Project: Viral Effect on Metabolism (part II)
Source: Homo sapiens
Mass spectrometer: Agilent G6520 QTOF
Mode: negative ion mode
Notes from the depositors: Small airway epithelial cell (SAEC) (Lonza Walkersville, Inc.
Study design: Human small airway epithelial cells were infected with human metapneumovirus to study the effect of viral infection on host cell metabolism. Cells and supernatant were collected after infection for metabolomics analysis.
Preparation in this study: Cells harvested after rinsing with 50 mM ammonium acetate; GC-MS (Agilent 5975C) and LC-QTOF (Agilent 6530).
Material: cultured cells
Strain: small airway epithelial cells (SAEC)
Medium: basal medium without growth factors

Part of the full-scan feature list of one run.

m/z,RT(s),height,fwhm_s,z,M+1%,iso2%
507.273,241,4.0e3,18,1,32,-
447.135,241,2.2e3,17,-,-,-
851.407,241,1.7e3,17,-,-,-
287.102,241,1.3e3,29,-,-,-
261.056,242,2.1e3,13,-,-,-
410.188,243,1.6e3,40,-,-,-
357.184,243,1.6e3,16,-,-,-
180.995,243,1.4e3,33,-,-,-
221.021,243,1.3e3,11,-,-,-
330.143,244,4.2e3,54,-,-,-
483.273,244,2.9e3,17,-,-,-
194.056,244,2.7e3,157,-,-,-
311.218,244,1.6e3,8,-,-,-
239.200,244,1.3e3,21,-,-,-
469.168,244,1.3e3,16,-,-,-
291.102,245,2.7e3,56,-,-,-
270.215,245,2.1e3,18,-,-,-
457.170,245,1.7e3,11,-,-,-
311.151,246,2.4e3,13,-,-,-
132.998,246,1.7e3,48,-,-,-
362.110,246,1.4e3,38,-,-,-
358.156,246,1.4e3,21,-,-,-
330.079,247,1.7e3,62,-,-,-
323.251,247,1.7e3,13,-,-,-
381.084,248,2.7e3,66,-,-,-
394.192,248,2.2e3,40,-,-,-
262.074,249,1.9e3,114,-,-,-
388.123,249,1.6e3,17,-,-,-
345.092,249,1.4e3,8,-,-,-
365.259,249,1.4e3,24,-,-,-
150.045,250,1.7e3,9,-,-,-
287.098,250,1.5e3,11,-,-,-
340.133,250,1.2e3,20,-,-,-
225.186,251,3.9e3,19,1,23,-
346.130,252,3.2e3,41,-,-,-
181.061,252,1.6e3,11,-,-,-
562.168,252,1.2e3,50,-,-,-
272.108,253,2.4e3,23,-,-,-
248.049,253,1.4e3,10,-,-,-
344.151,254,3.8e3,19,-,-,-
295.126,254,2.4e3,32,-,-,-
290.037,254,2.4e3,38,-,-,-
355.153,254,2.2e3,30,-,-,-
369.115,254,1.6e3,33,-,-,-
420.136,254,1.5e3,36,-,-,-
327.159,254,1.5e3,28,-,-,-
561.165,255,3.1e3,52,-,-,-
70.067,255,2.3e3,57,-,-,-
497.148,255,1.5e3,68,-,-,-
433.306,255,1.3e3,18,-,-,-
318.120,256,2.8e3,51,-,-,-
598.249,256,2.7e3,46,-,-,-
373.174,256,2.6e3,57,-,-,-
394.195,256,1.9e3,12,-,-,-
613.222,257,3.2e3,44,1,34,-
220.065,257,3.0e3,70,-,-,-
641.374,257,1.9e3,18,-,-,-
214.049,257,1.5e3,30,-,-,-
469.164,257,1.4e3,6,-,-,-
401.058,258,3.0e3,9,-,-,-
494.161,258,2.2e3,29,-,-,-
213.185,258,2.1e3,26,-,-,-
635.204,258,1.4e3,39,-,-,-
248.047,258,1.4e3,8,-,-,-
502.151,259,3.5e3,71,-,-,-
461.197,259,2.2e3,36,-,-,-
619.230,259,2.2e3,31,-,-,-
518.132,259,2.2e3,61,-,-,-
473.187,259,2.1e3,27,-,-,-
844.267,259,1.9e3,44,-,-,-
394.189,259,1.8e3,9,-,-,-
686.235,259,1.5e3,17,-,-,-
250.019,259,1.4e3,5,-,-,-
200.174,259,1.3e3,27,-,-,-
406.114,260,2.0e3,34,-,-,-
152.038,260,1.7e3,17,-,-,-
355.147,260,1.7e3,4,-,-,-
334.139,260,1.5e3,38,-,-,-
410.186,260,1.4e3,8,-,-,-
195.049,260,1.2e3,20,-,-,-
295.225,261,1.5e3,34,-,-,-
174.052,262,1.8e3,12,-,-,-
860.242,262,1.2e3,39,-,-,-
516.147,263,2.0e3,54,-,-,-
230.992,263,1.8e3,8,-,-,-
345.097,263,1.3e3,29,-,-,-
836.277,264,1.5e3,40,-,-,-
329.230,264,1.2e3,9,-,-,-
838.260,265,3.1e3,38,1,42,23
365.106,265,2.3e3,58,-,-,-
619.232,265,2.2e3,10,-,-,-
249.034,266,3.5e3,10,-,-,-
469.164,266,1.6e3,24,-,-,-
326.130,266,1.4e3,28,-,-,-
439.319,266,1.3e3,9,-,-,-
294.180,266,1.2e3,21,-,-,-
271.227,267,3.4e3,24,1,26,-
180.992,267,1.6e3,27,-,-,-
132.012,267,1.6e3,104,-,-,-
383.113,267,1.4e3,11,-,-,-
248.050,267,1.3e3,22,-,-,-
357.151,268,1.6e3,14,-,-,-
235.045,268,1.5e3,49,-,-,-
586.255,270,1.8e3,17,-,-,-
132.999,270,1.7e3,27,-,-,-
251.080,270,1.3e3,15,-,-,-
433.324,271,2.4e3,12,-,-,-
221.022,271,2.0e3,21,-,-,-
237.087,271,1.3e3,5,-,-,-
741.182,272,3.9e3,42,-,-,-
315.253,272,2.7e3,56,-,-,-
427.317,272,1.5e3,18,-,-,-
383.064,272,1.3e3,11,-,-,-
499.146,273,2.2e3,41,-,-,-
403.137,273,2.1e3,41,-,-,-
1085.278,273,1.3e3,25,1,46,-
691.211,274,2.2e3,35,-,-,-
1069.306,274,1.7e3,28,-,-,-
540.174,274,1.6e3,19,-,-,-
478.154,275,2.3e3,40,-,-,-
433.317,275,2.0e3,5,-,-,-
415.041,275,1.6e3,53,-,-,-
757.157,275,1.3e3,30,-,-,-
742.187,275,1.3e3,34,-,-,-
201.038,276,3.0e3,33,-,-,-
268.158,276,1.3e3,18,-,-,-
185.154,277,2.4e3,27,-,-,-
453.091,277,1.5e3,15,-,-,-
727.188,278,3.4e3,32,-,-,-
607.263,278,2.6e3,58,1,39,-
217.022,278,1.6e3,29,-,-,-
388.815,278,1.4e3,183,-,-,-
181.062,278,1.3e3,20,-,-,-
385.074,279,3.5e3,33,-,-,-
743.172,279,3.2e3,38,-,-,-
707.210,279,2.2e3,29,-,-,-
212.070,279,1.4e3,4,-,-,-
439.083,279,1.4e3,33,-,-,-
365.107,280,2.7e3,60,-,-,-
539.140,280,2.3e3,55,-,-,-
461.042,280,1.4e3,53,-,-,-
453.096,280,1.4e3,11,-,-,-
383.069,280,1.3e3,6,-,-,-
483.134,281,1.4e3,16,-,-,-
406.108,282,2.0e3,20,-,-,-
528.165,282,1.7e3,18,-,-,-
286.048,282,1.3e3,23,-,-,-
147.045,283,2.7e3,35,-,-,-
287.101,283,1.9e3,65,-,-,-
909.295,283,1.3e3,12,1,46,-
512.145,283,1.3e3,16,-,-,-
150.042,284,2.3e3,56,-,-,-
316.115,284,2.3e3,37,-,-,-
376.143,284,2.0e3,36,-,-,-
261.057,285,3.4e3,25,-,-,-
567.180,285,3.2e3,18,1,45,-
269.244,285,2.0e3,8,-,-,-
165.022,285,1.4e3,15,-,-,-
255.378,285,1.2e3,52,-,-,-
280.985,286,2.5e3,22,-,-,-
340.141,286,1.6e3,49,-,-,-
383.137,287,1.9e3,14,-,-,-
326.127,287,1.5e3,27,-,-,-
360.116,288,3.1e3,40,1,31,-
188.036,288,1.3e3,41,-,-,-
583.153,288,1.3e3,19,-,-,-
254.127,289,2.6e3,16,-,-,-
390.154,289,1.5e3,16,-,-,-
314.115,289,1.3e3,28,-,-,-
334.144,290,1.4e3,144,-,-,-
242.080,291,1.5e3,31,-,-,-
132.999,291,1.4e3,24,-,-,-
269.242,292,1.3e3,8,-,-,-
318.146,292,1.2e3,22,-,-,-
369.108,292,1.2e3,8,-,-,-
374.129,293,1.8e3,20,-,-,-
365.264,293,1.5e3,34,-,-,-
261.053,294,3.3e3,32,-,-,-
372.109,294,1.4e3,7,-,-,-
289.119,296,1.4e3,11,-,-,-
115.063,297,2.3e3,19,-,-,-
130.078,297,1.9e3,5,-,-,-
390.150,297,1.6e3,14,-,-,-
347.011,297,1.3e3,110,-,-,-
241.039,298,3.8e3,31,-,-,-
397.137,298,1.7e3,63,-,-,-
311.167,298,1.5e3,39,-,-,-
301.072,298,1.4e3,13,-,-,-
429.165,299,4.1e3,28,-,-,-
158.127,299,2.3e3,35,-,-,-
430.975,299,1.9e3,203,-,-,-
171.009,299,1.9e3,30,-,-,-
271.027,299,1.7e3,13,-,-,-
263.044,300,2.6e3,33,-,-,-
581.365,301,1.6e3,158,-,-,-
276.050,301,1.3e3,17,-,-,-
431.166,301,1.3e3,48,-,-,-
233.002,302,1.8e3,9,-,-,-
416.155,302,1.8e3,25,-,-,-
226.072,302,1.6e3,20,-,-,-
430.167,302,1.6e3,19,-,-,-
365.258,302,1.4e3,13,-,-,-
127.051,303,2.7e3,61,-,-,-
289.074,303,1.5e3,20,-,-,-
416.266,303,1.2e3,71,-,-,-
282.084,304,3.2e3,54,-,-,-
142.066,304,1.9e3,33,-,-,-
1167.700,305,2.3e3,38,1,76,55
623.321,306,1.4e3,36,-,-,-
286.047,306,1.2e3,8,-,-,-
344.983,307,1.5e3,20,-,-,-
248.048,308,2.0e3,19,-,-,-
263.102,309,1.5e3,32,-,-,-
116.999,309,1.5e3,63,-,-,-
388.133,310,1.5e3,47,-,-,-
351.094,311,2.2e3,169,-,-,-
881.023,311,1.6e3,198,-,-,-
165.021,311,1.6e3,83,-,-,-
327.014,311,1.4e3,33,-,-,-
173.958,311,1.3e3,22,-,-,-
621.305,312,3.7e3,39,-,-,-
794.949,312,2.0e3,247,-,-,-
262.073,312,1.8e3,52,-,-,-
394.975,312,1.8e3,77,-,-,-
165.072,312,1.8e3,5,-,-,-
301.070,312,1.2e3,16,-,-,-
253.020,313,3.7e3,182,-,-,-
261.126,313,1.4e3,22,-,-,-
275.105,314,2.7e3,179,-,-,-
233.002,314,2.4e3,27,-,-,-
365.262,314,1.4e3,13,-,-,-
248.051,315,2.0e3,21,-,-,-
318.147,315,1.4e3,39,-,-,-
583.342,315,1.3e3,33,-,-,-
325.023,316,3.0e3,46,-,-,-
116.963,316,2.9e3,114,-,-,-
276.050,316,1.8e3,17,-,-,-
130.059,316,1.6e3,7,-,-,-
132.997,316,1.6e3,34,-,-,-
230.989,317,3.5e3,51,-,-,-
544.965,317,1.8e3,211,-,-,-
289.077,317,1.7e3,9,-,-,-
286.047,317,1.5e3,19,-,-,-
325.185,317,1.5e3,17,-,-,-
345.090,318,2.6e3,70,-,-,-
622.314,318,1.2e3,38,-,-,-
744.953,319,1.7e3,233,-,-,-
868.604,319,1.4e3,21,1,67,-
844.603,320,2.9e3,23,-,-,-
571.287,320,1.7e3,61,-,-,-
870.620,321,2.4e3,21,1,45,-
265.035,321,1.3e3,4,-,-,-
433.292,322,2.1e3,108,-,-,-
183.008,322,1.4e3,90,-,-,-
414.251,322,1.4e3,83,-,-,-
277.052,322,1.3e3,13,-,-,-
845.607,323,1.3e3,28,-,-,-
597.303,324,3.8e3,49,1,35,-
839.562,324,3.0e3,20,-,-,-
205.053,324,2.5e3,80,-,-,-
494.969,324,1.9e3,212,-,-,-
644.959,325,1.7e3,227,-,-,-
416.266,325,1.4e3,79,-,-,-
316.062,325,1.2e3,36,-,-,-
187.134,326,3.2e3,66,1,23,-
594.963,326,1.7e3,241,-,-,-
130.993,327,2.9e3,260,-,-,-
835.529,327,1.7e3,23,-,-,-
347.087,327,1.4e3,40,-,-,-
261.057,328,2.7e3,89,-,-,-
255.027,328,2.2e3,73,-,-,-
365.259,328,1.3e3,32,-,-,-
817.576,329,2.1e3,24,-,-,-
136.937,331,2.2e3,123,-,-,-
837.544,331,2.2e3,21,-,-,-
307.015,331,1.9e3,53,-,-,-
263.044,332,2.2e3,41,-,-,-
261.059,332,2.1e3,8,-,-,-
276.051,332,1.3e3,48,-,-,-
834.526,333,3.2e3,23,-,-,-
444.972,333,1.8e3,118,-,-,-
204.913,333,1.4e3,39,-,-,-
235.044,333,1.3e3,17,-,-,-
262.075,335,1.5e3,24,-,-,-
480.969,335,1.4e3,121,-,-,-
339.033,336,2.9e3,104,-,-,-
432.261,336,1.3e3,67,-,-,-
341.028,337,1.8e3,54,-,-,-
311.166,337,1.4e3,13,-,-,-
774.555,338,2.0e3,29,1,46,-
192.070,338,1.6e3,113,-,-,-
132.997,338,1.5e3,39,-,-,-
122.968,339,2.0e3,103,-,-,-
772.542,340,1.6e3,30,-,-,-
372.112,340,1.5e3,23,-,-,-
129.088,342,4.0e3,56,-,-,-
263.104,342,1.3e3,37,-,-,-
257.046,343,2.3e3,111,-,-,-
280.984,344,3.5e3,247,-,-,-
173.957,344,1.2e3,33,-,-,-
809.511,345,2.8e3,34,-,-,-
826.500,345,1.9e3,28,1,52,34
791.551,346,2.6e3,27,1,30,-
287.101,346,2.2e3,21,-,-,-
380.976,346,2.2e3,191,-,-,-
271.023,346,1.7e3,19,-,-,-
157.013,346,1.6e3,19,-,-,-
291.097,346,1.6e3,8,-,-,-
770.530,346,1.3e3,20,-,-,-
365.264,349,1.5e3,15,-,-,-
230.989,350,3.4e3,31,-,-,-
289.073,351,1.8e3,41,-,-,-
824.488,351,1.5e3,26,-,-,-
311.169,351,1.4e3,40,-,-,-
194.940,352,1.8e3,108,-,-,-
291.104,352,1.4e3,13,-,-,-
157.017,353,1.5e3,10,-,-,-
115.075,354,2.6e3,121,-,-,-
746.531,355,4.1e3,30,1,48,17
366.053,356,1.6e3,15,-,-,-
115.041,357,3.1e3,62,-,-,-
694.956,357,1.9e3,233,-,-,-
419.243,357,1.4e3,26,-,-,-
744.516,358,1.8e3,31,-,-,-
244.985,360,1.3e3,12,-,-,-
798.471,361,1.8e3,31,-,-,-
318.148,362,1.3e3,53,-,-,-
174.059,363,2.1e3,149,-,-,-
344.985,363,1.5e3,43,-,-,-
894.944,363,1.4e3,242,-,-,-
780.476,364,2.4e3,28,1,70,-
188.940,364,1.4e3,95,-,-,-
763.522,365,2.2e3,27,-,-,-
138.942,366,1.5e3,106,-,-,-
235.043,366,1.4e3,20,-,-,-
225.079,367,4.0e3,190,-,-,-
137.026,367,1.6e3,41,-,-,-
269.045,368,1.7e3,102,-,-,-
447.272,368,1.3e3,44,-,-,-
718.502,369,3.7e3,29,-,-,-
756.475,369,1.9e3,38,-,-,-
287.102,369,1.4e3,15,-,-,-
116.998,369,1.2e3,38,-,-,-
372.109,370,2.5e3,54,-,-,-
327.016,370,1.4e3,4,-,-,-
461.286,370,1.3e3,19,-,-,-
343.085,370,1.2e3,10,-,-,-
230.987,371,3.7e3,173,-,-,-
415.150,371,1.2e3,41,-,-,-
719.504,372,1.8e3,32,-,-,-
248.054,372,1.7e3,20,-,-,-
365.262,372,1.6e3,36,-,-,-
311.166,372,1.4e3,21,-,-,-
291.104,372,1.4e3,9,-,-,-
261.125,372,1.4e3,89,-,-,-
289.067,374,2.3e3,46,-,-,-
301.072,374,2.1e3,53,-,-,-
263.041,375,2.1e3,9,-,-,-
265.033,375,1.4e3,21,-,-,-
383.121,375,1.2e3,19,-,-,-
176.983,376,2.5e3,120,-,-,-
503.161,376,2.3e3,74,-,-,-
255.028,376,2.3e3,32,-,-,-
233.002,377,2.6e3,30,-,-,-
352.037,377,1.6e3,47,-,-,-
287.100,378,1.8e3,26,-,-,-
754.462,378,1.6e3,27,-,-,-
215.037,379,2.3e3,102,-,-,-
194.986,379,1.4e3,107,-,-,-
220.065,380,1.9e3,89,-,-,-
204.913,380,1.3e3,61,-,-,-
248.050,381,2.0e3,9,-,-,-
802.555,381,1.3e3,29,-,-,-
262.073,382,2.0e3,44,-,-,-
607.381,382,1.6e3,158,-,-,-
344.984,382,1.2e3,6,-,-,-
730.463,383,1.7e3,29,1,56,-
327.017,383,1.4e3,13,-,-,-
755.460,384,1.6e3,44,-,-,-
98.952,384,1.2e3,56,-,-,-
180.992,385,3.1e3,202,-,-,-
192.069,385,1.5e3,26,-,-,-
173.958,385,1.3e3,57,-,-,-
268.079,386,1.7e3,57,-,-,-
397.136,386,1.3e3,12,-,-,-
181.069,387,1.9e3,64,-,-,-
132.999,387,1.4e3,8,-,-,-
134.974,387,1.4e3,112,-,-,-
605.997,387,1.4e3,215,-,-,-
202.052,388,3.7e3,44,-,-,-
234.048,388,1.8e3,21,-,-,-
291.100,388,1.6e3,14,-,-,-
307.015,389,1.6e3,13,-,-,-
174.956,389,1.3e3,11,-,-,-
325.025,390,2.8e3,65,-,-,-
345.090,390,2.7e3,28,1,23,-
129.087,390,1.8e3,22,-,-,-
414.252,391,1.4e3,55,-,-,-
448.261,391,1.3e3,71,-,-,-
305.033,391,1.2e3,17,-,-,-
